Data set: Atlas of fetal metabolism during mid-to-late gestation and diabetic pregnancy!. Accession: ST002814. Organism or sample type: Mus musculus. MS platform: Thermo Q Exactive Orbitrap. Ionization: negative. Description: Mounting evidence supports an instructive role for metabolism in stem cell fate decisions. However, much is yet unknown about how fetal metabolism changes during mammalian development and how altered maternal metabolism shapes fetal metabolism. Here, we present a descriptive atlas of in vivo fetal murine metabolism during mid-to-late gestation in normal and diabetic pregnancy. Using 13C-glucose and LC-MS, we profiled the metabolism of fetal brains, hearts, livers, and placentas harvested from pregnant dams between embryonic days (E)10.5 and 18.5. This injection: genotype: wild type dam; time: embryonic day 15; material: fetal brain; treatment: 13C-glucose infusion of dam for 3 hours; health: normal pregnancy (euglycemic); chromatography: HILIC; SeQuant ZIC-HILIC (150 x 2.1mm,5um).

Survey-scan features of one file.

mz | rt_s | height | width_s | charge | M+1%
272.9225 | 548 | 1.6e5 | 19 | - | -
252.9228 | 548 | 1.5e5 | 25 | - | -
396.9895 | 548 | 1.5e5 | 22 | - | -
96.9570 | 548 | 1.5e5 | 22 | - | -
194.9354 | 548 | 1.5e5 | 19 | - | -
179.0480 | 548 | 1.4e5 | 19 | - | -
362.0135 | 548 | 1.3e5 | 19 | - | -
390.8984 | 548 | 1.3e5 | 19 | - | -
314.8785 | 548 | 1.3e5 | 19 | - | -
274.0241 | 548 | 1.3e5 | 15 | - | -
96.9772 | 548 | 1.2e5 | 22 | - | -
192.0496 | 548 | 1.2e5 | 19 | - | -
543.0268 | 548 | 1.1e5 | 15 | - | -
255.9114 | 548 | 1.0e5 | 19 | - | -
178.9385 | 548 | 9.9e4 | 15 | - | -
178.9892 | 548 | 9.9e4 | 25 | - | -
133.0260 | 548 | 9.8e4 | 25 | - | -
196.8931 | 548 | 9.7e4 | 25 | - | -
454.9741 | 548 | 9.7e4 | 19 | 1 | 47
179.0650 | 548 | 9.2e4 | 15 | - | -
479.0757 | 548 | 8.6e4 | 12 | - | -
232.9964 | 548 | 8.1e4 | 22 | - | -
315.9561 | 548 | 8.0e4 | 15 | - | -
225.0600 | 548 | 7.7e4 | 15 | - | -
72.0155 | 548 | 7.5e4 | 19 | - | -
239.9789 | 548 | 7.3e4 | 12 | - | -
276.0304 | 548 | 7.1e4 | 12 | - | -
275.0275 | 548 | 7.0e4 | 13 | - | -
416.9639 | 548 | 6.9e4 | 22 | - | -
72.9914 | 548 | 6.4e4 | 22 | - | -
234.9121 | 548 | 6.3e4 | 22 | - | -
310.9969 | 548 | 5.4e4 | 13 | - | -
219.0346 | 548 | 5.4e4 | 22 | - | -
141.0175 | 548 | 5.3e4 | 25 | - | -
179.0861 | 548 | 5.3e4 | 15 | - | -
531.9162 | 548 | 5.0e4 | 22 | - | -
276.9690 | 548 | 5.0e4 | 19 | - | -
176.9075 | 548 | 4.6e4 | 15 | - | -
245.0263 | 548 | 4.5e4 | 22 | - | -
96.9819 | 548 | 4.2e4 | 19 | - | -
399.0387 | 548 | 3.9e4 | 19 | - | -
259.0401 | 548 | 3.6e4 | 34 | - | -
406.0301 | 548 | 3.5e4 | 41 | - | -
219.0471 | 548 | 3.4e4 | 22 | - | -
261.0469 | 548 | 3.2e4 | 31 | - | -
394.8440 | 548 | 3.0e4 | 16 | - | -
412.8672 | 548 | 2.7e4 | 19 | - | -
294.0482 | 551 | 2.2e5 | 16 | - | -
179.0300 | 551 | 2.1e5 | 15 | - | -
391.0212 | 551 | 2.0e5 | 13 | - | -
134.0339 | 551 | 1.8e5 | 22 | - | -
308.0560 | 551 | 1.5e5 | 31 | - | -
135.0032 | 551 | 1.5e5 | 22 | - | -
412.8801 | 551 | 1.5e5 | 22 | - | -
269.9763 | 551 | 1.3e5 | 16 | - | -
133.0333 | 551 | 1.2e5 | 13 | - | -
295.0514 | 551 | 1.1e5 | 16 | - | -
178.9922 | 551 | 1.1e5 | 22 | - | -
392.0248 | 551 | 1.1e5 | 13 | - | -
133.9752 | 551 | 1.1e5 | 13 | - | -
182.9371 | 551 | 1.0e5 | 22 | - | -
194.9166 | 551 | 1.0e5 | 22 | - | -
231.9930 | 551 | 9.0e4 | 22 | - | -
133.0030 | 551 | 8.0e4 | 19 | - | -
308.0970 | 551 | 6.7e4 | 13 | - | -
308.9903 | 551 | 6.4e4 | 15 | - | -
182.0111 | 551 | 6.2e4 | 31 | - | -
96.9421 | 551 | 5.9e4 | 28 | - | -
236.9865 | 551 | 5.9e4 | 31 | - | -
310.1039 | 551 | 5.7e4 | 16 | - | -
418.9712 | 551 | 5.7e4 | 22 | - | -
406.0731 | 551 | 5.5e4 | 13 | - | -
114.9891 | 551 | 5.0e4 | 15 | - | -
484.9847 | 551 | 4.7e4 | 13 | - | -
246.9666 | 551 | 4.7e4 | 19 | - | -
434.8620 | 551 | 4.1e4 | 19 | - | -
314.1172 | 551 | 4.0e4 | 16 | - | -
252.9717 | 551 | 3.8e4 | 19 | - | -
378.9793 | 551 | 3.8e4 | 16 | - | -
133.9996 | 554 | 2.1e5 | 13 | - | -
417.0184 | 554 | 8.2e4 | 16 | - | -
336.8853 | 554 | 7.9e4 | 22 | - | -
152.9845 | 554 | 6.7e4 | 41 | - | -
305.0172 | 554 | 3.8e4 | 13 | - | -
228.0473 | 554 | 3.4e4 | 19 | - | -
323.0553 | 554 | 3.1e4 | 13 | - | -
260.0436 | 554 | 2.9e4 | 38 | - | -
319.0419 | 557 | 2.3e5 | 22 | 1 | 26
380.0206 | 557 | 1.7e5 | 16 | - | -
135.0108 | 557 | 1.5e5 | 38 | - | -
535.0338 | 557 | 1.5e5 | 19 | - | -
135.0459 | 557 | 1.0e5 | 28 | - | -
390.9524 | 557 | 7.4e4 | 25 | - | -
348.0237 | 557 | 7.3e4 | 19 | - | -
206.9803 | 557 | 6.7e4 | 25 | - | -
304.0140 | 557 | 5.4e4 | 13 | - | -
497.0522 | 557 | 5.4e4 | 16 | - | -
207.0478 | 557 | 5.4e4 | 13 | - | -
207.0028 | 557 | 5.3e4 | 32 | - | -
146.0077 | 557 | 4.1e4 | 16 | - | -
94.9908 | 557 | 3.0e4 | 19 | - | -
411.9933 | 560 | 2.4e5 | 19 | - | -
242.0325 | 560 | 1.7e5 | 22 | - | -
289.1140 | 560 | 1.4e5 | 16 | - | -
422.0237 | 560 | 1.1e5 | 16 | - | -
290.1173 | 560 | 4.8e4 | 13 | - | -
304.9805 | 560 | 4.0e4 | 28 | - | -
426.9111 | 560 | 2.9e4 | 13 | - | -
365.9881 | 564 | 1.6e5 | 19 | - | -
283.5238 | 564 | 9.6e4 | 19 | - | -
346.9458 | 564 | 7.6e4 | 32 | - | -
328.9353 | 564 | 6.8e4 | 19 | - | -
587.0267 | 564 | 6.0e4 | 16 | - | -
284.0257 | 564 | 6.0e4 | 16 | - | -
685.0026 | 564 | 5.8e4 | 13 | - | -
228.9951 | 564 | 5.6e4 | 16 | - | -
195.9799 | 564 | 5.3e4 | 13 | - | -
326.9717 | 564 | 4.7e4 | 13 | - | -
368.9981 | 564 | 4.6e4 | 16 | - | -
291.1205 | 564 | 3.6e4 | 13 | - | -
196.0106 | 564 | 3.5e4 | 16 | - | -
120.5116 | 564 | 2.8e4 | 13 | - | -
663.0212 | 564 | 2.6e4 | 22 | - | -
180.9503 | 564 | 2.1e4 | 16 | - | -
425.0784 | 567 | 2.2e5 | 19 | 1 | 16
293.9677 | 567 | 2.1e5 | 22 | - | -
283.0219 | 567 | 8.5e4 | 19 | - | -
79.9554 | 567 | 7.4e4 | 25 | - | -
285.0289 | 567 | 5.3e4 | 16 | - | -
196.0188 | 567 | 5.1e4 | 19 | - | -
182.9956 | 567 | 4.9e4 | 66 | - | -
196.0626 | 567 | 4.3e4 | 13 | - | -
196.9896 | 567 | 4.2e4 | 16 | - | -
307.1496 | 567 | 3.6e4 | 19 | - | -
106.9790 | 567 | 3.0e4 | 19 | - | -
353.9341 | 567 | 2.6e4 | 12 | - | -
139.0130 | 567 | 2.4e4 | 16 | - | -
246.9603 | 567 | 2.1e4 | 559 | - | -
126.0291 | 567 | 1.6e4 | 139 | - | -
449.0312 | 570 | 8.7e4 | 16 | - | -
338.9868 | 570 | 8.4e4 | 32 | - | -
371.9443 | 570 | 6.2e4 | 19 | - | -
723.9081 | 570 | 5.6e4 | 19 | - | -
665.2112 | 570 | 3.5e4 | 19 | - | -
388.0170 | 570 | 1.9e4 | 12 | - | -
603.9622 | 573 | 2.3e5 | 22 | 1 | 14
362.0490 | 573 | 1.7e5 | 19 | 1 | 13
625.9315 | 573 | 1.3e5 | 28 | 1 | 34
545.9651 | 573 | 1.0e5 | 22 | 1 | 20
372.0334 | 573 | 8.3e4 | 16 | - | -
536.0662 | 573 | 8.2e4 | 19 | - | -
565.9577 | 573 | 7.5e4 | 16 | 2 | 52
506.1019 | 573 | 5.0e4 | 16 | - | -
647.9127 | 573 | 4.3e4 | 32 | - | -
178.9016 | 573 | 4.0e4 | 51 | - | -
310.9868 | 573 | 3.7e4 | 34 | - | -
135.0491 | 573 | 3.4e4 | 25 | - | -
641.9093 | 573 | 3.3e4 | 25 | - | -
369.9552 | 573 | 3.0e4 | 19 | - | -
535.9442 | 573 | 2.9e4 | 22 | - | -
708.0175 | 573 | 2.6e4 | 12 | - | -
645.9185 | 573 | 2.4e4 | 28 | - | -
264.9743 | 573 | 2.3e4 | 16 | - | -
323.0269 | 573 | 2.1e4 | 13 | - | -
127.0496 | 573 | 1.7e4 | 310 | - | -
264.4724 | 576 | 2.4e5 | 22 | - | -
175.0343 | 576 | 1.9e5 | 19 | - | -
252.4893 | 576 | 1.9e5 | 22 | - | -
456.0195 | 576 | 1.4e5 | 13 | - | -
543.9317 | 576 | 1.2e5 | 25 | 1 | 14
570.9602 | 576 | 9.7e4 | 22 | 1 | 24
276.9793 | 576 | 9.6e4 | 22 | - | -
284.9768 | 576 | 9.0e4 | 22 | - | -
271.9986 | 576 | 8.1e4 | 19 | - | -
511.0017 | 576 | 7.4e4 | 22 | - | -
500.9695 | 576 | 5.5e4 | 19 | - | -
177.0413 | 576 | 5.2e4 | 16 | - | -
135.0227 | 576 | 5.0e4 | 28 | - | -
576.9462 | 576 | 4.8e4 | 19 | 2 | 46
524.9581 | 576 | 4.3e4 | 19 | - | -
182.9789 | 576 | 3.7e4 | 68 | - | -
346.0540 | 576 | 3.7e4 | 22 | - | -
264.9793 | 576 | 3.6e4 | 13 | - | -
781.4534 | 576 | 3.3e4 | 13 | - | -
312.4623 | 576 | 3.1e4 | 19 | - | -
392.9012 | 576 | 2.8e4 | 22 | - | -
770.4671 | 576 | 2.8e4 | 13 | - | -
121.0390 | 576 | 2.7e4 | 240 | - | -
126.4973 | 576 | 2.6e4 | 16 | - | -
252.9911 | 576 | 2.5e4 | 16 | - | -
532.9709 | 576 | 2.3e4 | 19 | - | -
429.0298 | 576 | 2.0e4 | 16 | - | -
717.0722 | 576 | 1.5e4 | 25 | - | -
264.0379 | 579 | 1.9e5 | 19 | - | -
254.9898 | 579 | 1.7e5 | 19 | - | -
282.0275 | 579 | 1.6e5 | 22 | - | -
467.0418 | 579 | 1.4e5 | 16 | 1 | 39
176.0377 | 579 | 9.4e4 | 16 | - | -
317.0974 | 579 | 8.7e4 | 19 | - | -
318.9988 | 579 | 7.9e4 | 13 | - | -
549.9348 | 579 | 7.1e4 | 32 | 1 | 35
766.0145 | 579 | 7.1e4 | 16 | 1 | 50
360.0076 | 579 | 6.9e4 | 19 | - | -
519.0490 | 579 | 6.8e4 | 13 | - | -
135.0459 | 579 | 6.1e4 | 25 | - | -
134.9859 | 579 | 5.0e4 | 38 | - | -
506.0155 | 579 | 4.8e4 | 22 | - | -
528.4565 | 579 | 4.5e4 | 19 | - | -
416.9637 | 579 | 4.4e4 | 16 | - | -
748.0521 | 579 | 4.3e4 | 19 | - | -
583.9624 | 579 | 3.6e4 | 22 | - | -
470.0508 | 579 | 3.5e4 | 13 | - | -
308.9768 | 579 | 3.2e4 | 16 | - | -
770.0256 | 579 | 2.9e4 | 19 | - | -
787.9880 | 579 | 2.8e4 | 13 | - | -
505.6808 | 579 | 2.7e4 | 19 | - | -
230.9952 | 579 | 2.7e4 | 13 | - | -
275.0088 | 579 | 2.5e4 | 13 | - | -
473.0609 | 579 | 2.4e4 | 13 | - | -
135.0068 | 579 | 2.1e4 | 25 | - | -
565.9134 | 579 | 1.8e4 | 26 | - | -
363.0179 | 583 | 6.6e4 | 16 | - | -
742.0648 | 583 | 5.6e4 | 19 | - | -
373.0982 | 583 | 4.8e4 | 19 | - | -
160.9604 | 583 | 4.6e4 | 16 | - | -
378.9792 | 583 | 3.3e4 | 16 | - | -
388.9636 | 583 | 3.2e4 | 38 | - | -
415.0737 | 583 | 3.2e4 | 16 | - | -
260.1236 | 583 | 2.6e4 | 16 | - | -
313.0333 | 583 | 2.4e4 | 48 | - | -
281.0027 | 583 | 2.4e4 | 19 | - | -
460.1771 | 583 | 1.8e4 | 12 | - | -
200.0019 | 583 | 1.7e4 | 76 | - | -
182.9907 | 586 | 1.1e5 | 45 | - | -
296.0066 | 586 | 1.0e5 | 51 | - | -
407.0509 | 586 | 9.1e4 | 19 | - | -
183.0279 | 586 | 7.5e4 | 42 | - | -
393.0056 | 586 | 5.3e4 | 16 | - | -
339.0343 | 586 | 4.9e4 | 38 | - | -
262.9616 | 586 | 3.5e4 | 22 | - | -
182.9288 | 586 | 3.3e4 | 35 | - | -
341.1071 | 586 | 1.4e4 | 19 | - | -
143.0108 | 586 | 1.3e4 | 510 | - | -
316.0325 | 589 | 1.1e5 | 19 | - | -
565.1164 | 589 | 9.8e4 | 16 | - | -
182.9368 | 589 | 9.8e4 | 16 | - | -
566.1203 | 589 | 9.3e4 | 16 | 1 | 50
274.1396 | 589 | 6.9e4 | 16 | - | -
569.1302 | 589 | 6.9e4 | 16 | - | -
545.0994 | 589 | 4.4e4 | 12 | - | -
349.0521 | 589 | 3.7e4 | 22 | - | -
118.9968 | 589 | 3.6e4 | 55 | - | -
243.0617 | 589 | 2.5e4 | 26 | - | -
288.1299 | 589 | 1.7e4 | 12 | - | -
461.0247 | 592 | 2.4e5 | 19 | 1 | 15
443.0141 | 592 | 1.3e5 | 16 | 1 | 15
810.0757 | 592 | 6.0e4 | 16 | - | -
475.0840 | 592 | 5.9e4 | 19 | - | -
302.9386 | 592 | 5.1e4 | 10 | - | -
832.0516 | 592 | 5.0e4 | 16 | - | -
130.5327 | 592 | 3.4e4 | 16 | - | -
263.0404 | 592 | 3.2e4 | 38 | - | -
303.1515 | 592 | 2.8e4 | 16 | - | -
492.0836 | 595 | 1.9e5 | 16 | 1 | 16
495.1078 | 595 | 1.1e5 | 19 | 1 | 22
187.9940 | 595 | 1.1e5 | 32 | - | -
423.0402 | 595 | 1.1e5 | 19 | - | -
288.0823 | 595 | 9.9e4 | 26 | - | -
629.1534 | 595 | 7.6e4 | 13 | - | -
545.1469 | 595 | 6.6e4 | 16 | - | -
347.0455 | 595 | 6.5e4 | 16 | - | -
513.1192 | 595 | 6.3e4 | 19 | - | -
415.5185 | 595 | 6.2e4 | 16 | - | -
403.0071 | 595 | 6.1e4 | 16 | - | -
444.1001 | 595 | 4.8e4 | 16 | - | -
479.0351 | 595 | 4.3e4 | 19 | - | -
200.0547 | 595 | 4.1e4 | 16 | - | -
129.0414 | 595 | 4.0e4 | 20 | - | -
121.5178 | 595 | 4.0e4 | 16 | - | -
108.0361 | 595 | 3.9e4 | 16 | - | -
75.7706 | 595 | 3.6e4 | 20 | - | -
443.0956 | 595 | 3.5e4 | 16 | - | -
182.9444 | 595 | 3.1e4 | 39 | - | -
244.0447 | 595 | 3.0e4 | 16 | - | -
341.0285 | 595 | 2.9e4 | 16 | - | -
341.0373 | 595 | 2.7e4 | 13 | - | -
514.1683 | 595 | 2.6e4 | 16 | - | -
615.2558 | 595 | 2.6e4 | 13 | - | -
400.9722 | 595 | 2.3e4 | 13 | - | -
155.0440 | 595 | 2.2e4 | 20 | - | -
156.0285 | 595 | 2.1e4 | 23 | - | -
361.0165 | 595 | 1.3e4 | 16 | - | -
402.0088 | 599 | 2.0e5 | 23 | - | -
168.9795 | 599 | 9.5e4 | 17 | - | -
194.9042 | 599 | 8.6e4 | 26 | - | -
116.9268 | 599 | 5.9e4 | 38 | - | -
303.2214 | 599 | 4.4e4 | 23 | - | -
516.0846 | 599 | 4.4e4 | 13 | - | -
143.9138 | 599 | 4.0e4 | 35 | - | -
184.9336 | 599 | 3.2e4 | 32 | - | -
303.1165 | 599 | 3.0e4 | 20 | - | -
195.0064 | 599 | 2.4e4 | 13 | - | -
89.0411 | 599 | 2.0e4 | 537 | - | -
325.0512 | 599 | 2.0e4 | 13 | - | -
643.1128 | 599 | 1.8e4 | 20 | - | -
505.0741 | 599 | 1.8e4 | 13 | - | -
161.9920 | 599 | 1.5e4 | 22 | - | -
211.9949 | 602 | 1.1e5 | 17 | - | -
338.0645 | 602 | 7.4e4 | 20 | - | -
330.0211 | 602 | 6.7e4 | 20 | - | -
105.9342 | 602 | 2.3e4 | 143 | - | -
144.0648 | 602 | 1.4e4 | 52 | - | -
226.9402 | 602 | 1.3e4 | 26 | - | -
915.2309 | 605 | 3.4e4 | 13 | - | -
853.2068 | 605 | 2.6e4 | 13 | - | -
618.5363 | 605 | 2.3e4 | 20 | - | -
210.0321 | 605 | 2.3e4 | 52 | - | -
312.0063 | 605 | 2.2e4 | 36 | - | -
200.9848 | 605 | 2.0e4 | 36 | - | -
166.0209 | 605 | 1.9e4 | 358 | - | -
752.1600 | 605 | 1.9e4 | 13 | - | -
381.0588 | 605 | 1.8e4 | 17 | - | -
677.0873 | 605 | 1.7e4 | 16 | - | -
173.0438 | 605 | 1.3e4 | 20 | - | -
172.0235 | 605 | 1.3e4 | 23 | - | -
308.0810 | 605 | 1.3e4 | 20 | - | -
112.9976 | 605 | 1.3e4 | 195 | - | -
306.0657 | 608 | 2.2e5 | 16 | 2 | 28
667.0613 | 608 | 2.1e5 | 16 | 1 | 39
271.0559 | 608 | 1.2e5 | 20 | - | -
182.9555 | 608 | 8.4e4 | 20 | - | -
569.5487 | 608 | 7.7e4 | 20 | 2 | 50
917.2160 | 608 | 6.0e4 | 13 | 2 | 92
380.0132 | 608 | 5.3e4 | 23 | - | -
928.2073 | 608 | 4.7e4 | 13 | - | -
333.0268 | 608 | 4.6e4 | 20 | - | -
334.0247 | 608 | 3.3e4 | 13 | - | -
630.1155 | 608 | 3.2e4 | 13 | - | -
152.7866 | 608 | 3.2e4 | 16 | - | -
184.9511 | 608 | 3.0e4 | 118 | - | -
203.0419 | 608 | 3.0e4 | 20 | - | -
580.5389 | 608 | 2.9e4 | 16 | - | -
304.0599 | 608 | 2.2e4 | 20 | - | -
671.0744 | 608 | 1.7e4 | 20 | - | -
215.0656 | 608 | 1.4e4 | 57 | - | -
201.9462 | 608 | 1.3e4 | 16 | - | -
769.0485 | 608 | 1.2e4 | 20 | - | -
165.0387 | 612 | 1.6e5 | 33 | - | -
254.9803 | 612 | 1.2e5 | 23 | - | -
182.9544 | 612 | 8.9e4 | 132 | - | -
655.1065 | 612 | 8.8e4 | 26 | 1 | 31
318.0925 | 612 | 7.3e4 | 20 | - | -
649.0938 | 612 | 7.0e4 | 20 | 1 | 36
393.0773 | 612 | 4.5e4 | 10 | - | -
822.2290 | 612 | 3.9e4 | 20 | - | -
205.0336 | 612 | 2.9e4 | 26 | - | -
142.0492 | 612 | 2.7e4 | 521 | - | -
306.5726 | 612 | 2.5e4 | 17 | - | -
641.1052 | 612 | 2.2e4 | 13 | - | -
977.1953 | 612 | 2.2e4 | 13 | - | -
747.0676 | 612 | 1.8e4 | 23 | - | -
319.0766 | 612 | 1.5e4 | 13 | - | -
259.0117 | 612 | 1.5e4 | 17 | - | -
272.0875 | 612 | 1.5e4 | 13 | - | -
72.9681 | 612 | 1.3e4 | 29 | - | -
588.0719 | 615 | 1.8e5 | 20 | 1 | 22
353.0027 | 615 | 1.8e5 | 20 | - | -
731.0981 | 615 | 1.1e5 | 29 | 1 | 28
744.0804 | 615 | 7.8e4 | 20 | 1 | 28
371.5363 | 615 | 6.4e4 | 20 | - | -
275.0870 | 615 | 6.4e4 | 13 | - | -
356.3855 | 615 | 5.8e4 | 16 | - | -
175.9969 | 615 | 5.2e4 | 13 | - | -
293.5327 | 615 | 3.9e4 | 17 | - | -
140.0699 | 615 | 2.8e4 | 71 | - | -
611.2081 | 615 | 2.3e4 | 20 | - | -
682.1091 | 615 | 2.3e4 | 17 | - | -
554.1197 | 615 | 2.2e4 | 16 | - | -
307.1497 | 615 | 1.6e4 | 36 | - | -
204.9973 | 618 | 1.3e5 | 30 | - | -
610.1099 | 618 | 1.3e5 | 16 | - | -
210.9707 | 618 | 1.2e5 | 20 | - | -
201.1342 | 618 | 9.5e4 | 26 | - | -
262.9521 | 618 | 9.1e4 | 13 | - | -
288.9484 | 618 | 7.7e4 | 20 | - | -
714.2407 | 618 | 7.2e4 | 20 | 1 | 28
182.8981 | 618 | 5.8e4 | 73 | - | -
304.0772 | 618 | 5.4e4 | 13 | - | -
182.9309 | 618 | 4.7e4 | 94 | - | -
351.0551 | 618 | 4.3e4 | 16 | - | -
186.9635 | 618 | 3.5e4 | 26 | - | -
248.0221 | 618 | 3.0e4 | 36 | - | -
304.5516 | 618 | 3.0e4 | 16 | - | -
753.0795 | 618 | 3.0e4 | 26 | - | -
209.9743 | 618 | 3.0e4 | 20 | - | -
281.0137 | 618 | 2.4e4 | 13 | - | -
267.0373 | 618 | 2.3e4 | 16 | - | -
270.9376 | 618 | 2.2e4 | 13 | - | -
366.9245 | 618 | 1.8e4 | 13 | - | -
254.0326 | 618 | 1.8e4 | 13 | - | -
